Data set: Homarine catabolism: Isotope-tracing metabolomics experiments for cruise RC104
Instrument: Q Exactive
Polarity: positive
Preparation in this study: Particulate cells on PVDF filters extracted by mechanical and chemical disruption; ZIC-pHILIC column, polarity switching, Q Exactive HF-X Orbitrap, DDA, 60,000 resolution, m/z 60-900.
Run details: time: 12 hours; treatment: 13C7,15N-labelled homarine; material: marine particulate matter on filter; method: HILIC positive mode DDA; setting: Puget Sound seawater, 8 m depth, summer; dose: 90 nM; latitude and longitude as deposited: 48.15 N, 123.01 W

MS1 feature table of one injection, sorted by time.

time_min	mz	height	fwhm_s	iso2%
7.69	216.0964	1.2e4	14	-
7.69	161.0921	1.2e4	14	-
7.69	404.0321	8.4e3	50	-
7.69	146.9256	7.4e3	20	-
7.71	118.4180	4.3e4	12	-
7.71	140.0212	2.0e4	10	-
7.71	176.1282	1.7e4	17	-
7.71	248.9407	1.7e4	39	-
7.71	165.0692	1.5e4	5	-
7.71	190.0897	1.4e4	9	-
7.71	130.0500	1.3e4	13	-
7.71	184.9200	1.2e4	35	-
7.71	117.1025	1.2e4	47	-
7.71	228.2322	1.0e4	10	-
7.74	84.0580	4.3e4	21	-
7.74	189.1234	2.7e4	18	-
7.74	106.9719	2.4e4	10	-
7.74	126.0776	1.6e4	28	-
7.74	158.1540	1.4e4	9	-
7.74	102.1282	1.3e4	21	-
7.74	275.1751	9.4e3	8	-
7.74	112.0621	9.1e3	78	-
7.74	182.1177	8.7e3	17	-
7.76	179.0048	6.8e4	18	-
7.76	118.0623	6.3e4	12	-
7.76	166.9750	1.3e4	13	-
7.76	215.0893	1.1e4	18	-
7.76	290.0342	1.0e4	15	-
7.78	192.1231	4.4e4	15	-
7.78	78.9563	4.0e4	65	-
7.78	166.0500	1.7e4	18	-
7.80	212.0328	2.7e4	38	-
7.80	211.1078	2.6e4	41	-
7.82	213.0942	1.7e4	20	-
7.84	174.1125	6.1e4	25	-
7.84	118.1043	6.0e4	22	-
7.84	118.1767	5.2e4	15	-
7.84	202.9216	4.0e4	49	-
7.84	147.9593	2.7e4	57	-
7.84	75.0560	2.2e4	26	-
7.84	86.0800	1.8e4	58	-
7.86	118.1112	3.9e4	22	-
7.86	102.0553	3.6e4	19	-
7.86	118.0196	3.6e4	8	-
7.86	246.1448	2.4e4	73	-
7.86	329.2797	2.2e4	29	-
7.88	118.0695	6.0e4	16	-
7.88	118.0511	3.9e4	13	-
7.88	118.1651	2.4e4	13	-
7.88	191.1108	2.3e4	97	-
7.89	172.1162	6.2e4	183	-
7.89	88.0956	3.4e4	223	-
7.89	256.0589	2.7e4	41	-
7.89	243.1533	2.6e4	24	-
7.91	101.0827	5.8e4	9	-
7.91	116.1268	3.3e4	25	-
7.91	162.9844	2.5e4	25	-
7.93	117.7567	4.7e4	6	-
7.93	234.9178	2.6e4	27	-
7.93	215.0892	2.4e4	19	-
7.93	80.0501	2.2e4	56	-
7.93	260.1508	2.1e4	110	-
7.95	118.1053	6.0e4	13	-
7.95	121.0942	4.8e4	12	-
7.95	118.1071	4.4e4	18	-
7.98	117.9954	5.8e4	5	-
7.98	177.1427	5.3e4	16	-
7.98	178.1226	2.5e4	17	-
7.98	274.2739	2.0e4	35	-
7.98	213.0948	1.9e4	25	-
7.98	175.1231	1.4e4	18	-
8.00	268.1040	5.6e4	18	-
8.00	60.0452	4.8e4	22	-
8.00	118.1777	4.5e4	17	-
8.00	155.0540	4.3e4	14	-
8.00	189.2074	2.5e4	30	-
8.00	299.1600	2.5e4	28	-
8.00	286.2124	2.5e4	12	-
8.00	74.0607	1.8e4	92	-
8.00	147.9593	1.7e4	60	-
8.02	144.0656	3.0e4	20	-
8.02	151.1311	2.6e4	47	-
8.02	82.0532	1.4e4	13	-
8.04	61.0404	3.3e4	32	-
8.04	106.0529	2.9e4	40	-
8.04	68.0502	1.7e4	8	-
8.04	98.0718	1.3e4	21	-
8.06	133.0721	4.1e4	17	-
8.06	148.9880	1.9e4	15	-
8.06	198.1278	1.6e4	31	-
8.06	313.1433	1.3e4	9	-
8.08	162.0761	4.1e4	19	-
8.08	194.0459	3.8e4	19	-
8.08	119.0604	3.6e4	16	-
8.08	60.0582	3.0e4	39	-
8.08	220.1333	2.8e4	94	-
8.08	145.9855	2.5e4	178	-
8.08	356.1913	2.2e4	12	-
8.08	211.9964	1.7e4	15	-
8.08	242.2227	1.5e4	19	-
8.08	492.3237	1.4e4	66	-
8.08	216.0953	1.3e4	13	-
8.08	217.1217	1.3e4	12	-
8.08	239.1424	1.2e4	10	-
8.08	229.9944	1.1e4	10	-
8.10	147.0917	2.1e4	127	-
8.10	112.0871	1.8e4	8	-
8.10	231.0284	1.3e4	12	-
8.10	192.1748	9.9e3	8	-
8.10	342.0263	9.9e3	8	-
8.10	195.1221	9.6e3	12	-
8.13	256.1291	6.7e4	15	-
8.13	206.0967	3.8e4	18	-
8.13	382.0576	2.3e4	15	-
8.13	231.1339	2.2e4	17	-
8.13	247.0061	1.8e4	15	-
8.13	318.9504	1.7e4	12	-
8.13	182.0813	1.6e4	16	-
8.13	384.4028	1.5e4	56	-
8.13	220.0581	1.5e4	11	-
8.13	123.9410	1.4e4	52	-
8.13	243.2068	1.3e4	8	-
8.13	100.0794	1.1e4	14	-
8.13	181.1629	8.7e3	11	-
8.15	96.0449	3.6e4	22	-
8.15	245.9719	1.9e4	13	-
8.15	290.0859	1.2e4	15	-
8.15	172.9658	1.0e4	12	-
8.15	178.0724	8.7e3	15	-
8.17	291.0698	3.5e4	19	-
8.17	210.9624	1.5e4	17	-
8.17	104.0533	1.5e4	22	-
8.17	196.0804	1.1e4	65	-
8.17	65.0268	1.0e4	25	-
8.17	228.2322	8.5e3	12	-
8.17	392.2875	7.1e3	22	-
8.19	269.0880	6.0e4	17	-
8.19	164.0567	4.3e4	22	-
8.19	314.1458	4.2e4	20	-
8.19	130.0500	2.4e4	31	-
8.19	166.0499	1.9e4	87	-
8.19	192.9519	1.7e4	17	-
8.19	186.0387	1.6e4	15	-
8.19	307.0438	1.5e4	23	-
8.19	240.1424	1.5e4	55	-
8.19	195.9958	1.4e4	12	-
8.19	188.0256	1.1e4	14	-
8.19	89.0603	9.7e3	8	-
8.19	358.2333	6.6e3	11	-
8.22	255.9474	2.2e4	20	-
8.22	193.0205	1.2e4	15	-
8.22	93.0220	7.4e3	14	-
8.24	133.0319	6.9e4	21	-
8.24	225.0295	1.5e4	54	-
8.24	213.0928	1.1e4	42	-
8.24	194.0223	9.6e3	15	-
8.26	148.0427	2.1e4	16	-
8.26	256.2635	1.3e4	79	-
8.26	111.0444	1.3e4	18	-
8.26	147.9837	9.5e3	51	-
8.26	191.1391	9.4e3	18	-
8.26	154.0863	9.3e3	30	-
8.26	135.1017	9.0e3	28	-
8.26	184.8891	6.8e3	11	-
8.28	161.0921	4.0e4	43	-
8.28	258.1449	2.2e4	20	-
8.28	111.0669	9.6e3	47	-
8.28	355.3683	9.4e3	35	-
8.28	216.0951	9.0e3	30	-
8.28	161.1285	7.7e3	13	-
8.28	165.1387	7.0e3	19	-
8.33	123.0555	8.6e3	31	-
8.33	114.5586	7.4e3	12	-
8.35	186.0891	1.7e4	18	-
8.35	188.0267	1.0e4	21	-
8.35	153.0507	9.2e3	39	-
8.35	201.0251	8.5e3	7	-
8.35	163.0131	7.0e3	18	-
8.38	141.0311	5.8e4	29	-
8.38	138.0848	1.7e4	11	-
8.38	145.0721	1.4e4	47	-
8.38	138.1400	1.1e4	12	-
8.38	356.0061	8.2e3	15	-
8.38	276.1554	7.8e3	34	-
8.38	230.0959	7.6e3	8	-
8.38	341.0365	7.6e3	22	-
8.38	141.9547	7.3e3	33	-
8.38	171.9593	6.7e3	10	-
8.40	84.0580	3.2e4	50	-
8.40	133.0636	1.5e4	90	-
8.40	133.0761	1.4e4	21	-
8.40	110.0604	1.1e4	42	-
8.40	212.9860	8.0e3	12	-
8.42	196.1082	3.1e4	14	-
8.42	215.0890	1.1e4	14	-
8.42	195.1219	7.7e3	18	-
8.45	139.0520	6.0e4	18	-
8.45	138.4749	1.8e4	12	-
8.45	93.0578	1.3e4	14	-
8.45	213.9311	8.0e3	11	-
8.45	184.9951	7.7e3	21	-
8.45	168.1230	6.9e3	10	-
8.47	160.1081	5.4e4	17	-
8.47	137.6369	1.8e4	12	-
8.47	172.1526	8.7e3	28	-
8.47	244.2635	8.0e3	19	-
8.47	181.1627	7.7e3	12	-
8.49	144.0785	2.9e4	10	-
8.49	356.1914	1.4e4	38	-
8.49	180.1091	1.3e4	29	-
8.49	184.8890	9.3e3	25	-
8.49	174.1238	8.3e3	21	-
8.49	113.0713	8.1e3	34	-
8.49	139.9878	7.1e3	26	-
8.51	172.0969	1.2e4	90	-
8.51	184.0031	1.1e4	47	-
8.51	109.0764	1.1e4	15	-
8.51	157.1700	1.0e4	22	-
8.54	188.0707	5.6e4	24	-
8.54	271.1288	1.2e4	15	-
8.54	164.9814	1.2e4	56	-
8.54	208.1003	1.1e4	29	-
8.56	179.1624	1.0e4	79	-
8.56	170.1288	8.7e3	27	-
8.56	103.9560	8.3e3	31	-
8.58	159.0917	3.1e4	26	-
8.58	113.0542	1.3e4	19	-
8.58	184.9200	1.2e4	29	-
8.58	213.0946	1.2e4	41	-
8.58	226.9365	1.2e4	37	-
8.58	299.1237	1.0e4	18	-
8.58	118.1229	9.9e3	26	-
8.58	160.1333	9.4e3	26	-
8.61	317.1343	5.9e4	23	-
8.61	202.9216	5.9e4	18	-
8.61	266.0747	5.0e4	17	-
8.61	174.1125	4.4e4	27	-
8.61	223.0366	1.3e4	43	-
8.61	396.3947	1.3e4	38	-
8.61	113.0477	1.2e4	10	-
8.61	128.1183	7.2e3	16	-
8.63	156.9907	3.9e4	117	-
8.63	292.9081	9.4e3	37	-
8.63	182.9691	7.5e3	31	-
8.63	219.9296	7.4e3	15	-
8.63	229.1991	7.3e3	28	-
8.63	284.8672	7.3e3	25	-
8.65	268.8933	2.2e4	36	-
8.65	204.0868	1.8e4	35	-
8.65	290.0344	1.3e4	29	-
8.65	143.1127	1.2e4	23	-
8.65	162.9070	1.2e4	34	-
8.65	304.9369	1.1e4	40	-
8.65	215.0872	1.0e4	43	-
8.65	132.1496	7.1e3	15	-
8.68	201.1347	2.2e4	13	-
8.68	157.0285	1.9e4	103	-
8.68	256.0590	1.8e4	53	-
8.68	224.0706	1.6e4	32	-
8.68	149.0135	1.5e4	59	-
8.68	247.9067	1.3e4	38	-
8.68	113.0477	1.2e4	10	-
8.68	187.0454	9.8e3	6	-
8.68	267.0780	8.8e3	14	-
8.68	217.1071	8.2e3	33	-
8.70	211.1078	2.1e4	76	-
8.70	197.0085	2.0e4	26	-
8.70	218.8955	1.5e4	39	-
8.70	436.3421	1.4e4	14	-
8.70	177.1145	1.2e4	16	-
8.70	296.0514	1.2e4	16	-
8.70	250.8917	1.2e4	37	-
8.70	146.9256	1.1e4	35	-
8.70	234.1852	1.0e4	42	-
8.70	161.9988	1.0e4	19	-
8.70	123.0073	9.8e3	22	-
8.70	173.1285	9.0e3	69	-
8.70	245.0899	9.0e3	9	-
8.72	162.9291	4.9e4	40	-
8.72	142.6408	2.0e4	8	-
8.72	143.5244	1.9e4	8	-
8.72	207.0592	1.3e4	22	-
8.72	371.3266	1.2e4	23	-
8.72	179.0104	1.1e4	47	-
8.72	184.1809	9.3e3	53	-
8.72	88.0893	8.6e3	11	-
8.72	257.1494	7.5e3	17	-
8.72	244.0792	7.3e3	24	-
8.74	137.9839	7.0e4	47	-
8.74	158.1652	5.2e4	241	-
8.74	100.0398	5.0e4	23	-
8.74	168.9461	3.3e4	54	-
8.74	161.0961	2.7e4	37	-
8.74	179.1147	2.5e4	21	-
8.74	165.0636	2.1e4	19	-
8.74	206.0250	1.6e4	17	-
8.74	82.0658	1.5e4	25	-
8.74	215.0892	1.4e4	44	-
8.74	166.9750	1.2e4	54	-
8.74	138.0663	1.1e4	12	-
8.74	91.0422	1.1e4	45	-
8.74	171.9594	1.1e4	25	-
8.74	165.1388	1.0e4	12	-
8.74	261.1434	9.8e3	20	-
8.74	185.0922	9.7e3	19	-
8.74	65.0268	8.9e3	70	-
8.74	129.0741	8.5e3	17	-
8.74	232.9631	7.8e3	12	-
8.76	179.1211	4.5e4	19	-
8.76	176.0918	4.4e4	17	-
8.76	179.1045	2.6e4	18	-
8.76	183.1605	2.5e4	99	-
8.76	170.1176	2.1e4	22	-
8.76	136.9499	1.9e4	28	-
8.76	200.0894	1.9e4	12	-
8.76	156.1496	1.7e4	126	-
8.76	197.1285	1.2e4	54	-
8.76	206.1388	1.2e4	20	-
8.76	267.1550	1.1e4	40	-
8.76	148.0345	9.7e3	47	-
8.76	356.0063	9.1e3	21	-
8.76	220.1656	9.0e3	15	-
8.76	352.2593	8.5e3	18	-
8.76	133.1053	7.9e3	7	-
8.76	147.0846	7.3e3	12	-
8.78	158.0812	6.5e4	22	-
8.78	180.1182	5.4e4	19	-
8.78	203.9557	4.8e4	39	-
8.78	236.1603	3.2e4	14	-
8.78	240.1567	2.5e4	15	-
8.78	201.1962	2.0e4	27	-
8.78	88.0399	1.8e4	19	-
8.78	141.1134	1.3e4	49	-
8.78	213.1235	1.1e4	39	-
8.78	94.0531	9.6e3	52	-
8.78	225.1461	8.8e3	15	-
8.78	252.9157	7.5e3	9	-
8.80	159.0653	2.0e4	19	-
8.80	176.1112	1.8e4	23	-
8.80	195.9745	1.5e4	17	-
8.80	187.1078	1.4e4	52	-
8.80	206.1500	1.3e4	13	-
8.80	148.0393	1.0e4	63	-
8.80	287.9743	8.7e3	24	-
8.80	244.2635	7.8e3	22	-
8.83	257.1529	6.7e4	157	-
8.83	186.9440	5.0e4	61	21
8.83	120.9725	4.4e4	39	-
8.83	255.1200	1.8e4	14	-
8.83	218.0025	1.3e4	12	-
8.83	202.9181	1.3e4	33	-
8.83	175.0358	1.3e4	12	-
8.83	155.0604	1.2e4	17	-
8.83	178.9030	1.1e4	40	-
8.83	222.0972	1.1e4	46	-
8.83	155.0541	1.0e4	12	-
8.83	140.0537	9.7e3	8	-
8.83	231.1452	9.1e3	10	-
8.83	154.0863	7.9e3	29	-
8.83	313.1433	7.5e3	12	-
8.83	124.0040	7.5e3	15	-
8.83	231.9292	7.5e3	24	-
8.83	63.0642	7.3e3	19	-
8.83	151.0867	6.8e3	15	-
8.85	124.0412	5.7e4	16	-
8.85	153.0408	3.9e4	19	-
8.85	110.0352	3.9e4	15	-
8.85	167.0677	2.0e4	15	-
8.85	198.1118	1.4e4	23	-
8.85	186.0762	1.3e4	23	-
8.85	155.9819	9.1e3	14	-
8.85	122.9700	8.0e3	14	-
8.87	135.0302	7.0e4	18	-
8.87	122.0065	4.8e4	34	-
8.87	196.0207	3.6e4	14	-
8.87	210.1099	3.5e4	15	-
8.87	182.0786	2.6e4	18	-
8.87	325.0880	1.9e4	12	-
8.87	274.0569	1.2e4	46	-
8.87	275.0910	1.1e4	38	-
8.87	101.0795	1.1e4	48	-
8.87	215.0652	8.8e3	18	-
8.89	213.1268	3.0e4	10	-
8.89	96.9578	2.4e4	43	-
8.89	139.0728	1.6e4	21	-
8.89	236.0736	1.2e4	5	-
8.89	340.1229	7.1e3	10	-
8.91	190.0509	3.5e4	15	-
8.91	265.1380	2.7e4	15	-
8.91	183.0625	2.2e4	14	-
8.91	84.0814	1.8e4	28	-
8.91	228.0801	1.8e4	22	-
8.91	294.2023	1.5e4	13	-
8.91	222.1125	1.2e4	38	-
8.91	208.1697	9.4e3	68	-
8.93	188.1282	2.3e4	17	-
8.93	265.8711	1.1e4	8	-
8.93	151.0118	8.9e3	13	-
8.93	195.1230	8.9e3	16	-
8.93	371.3267	8.4e3	26	-
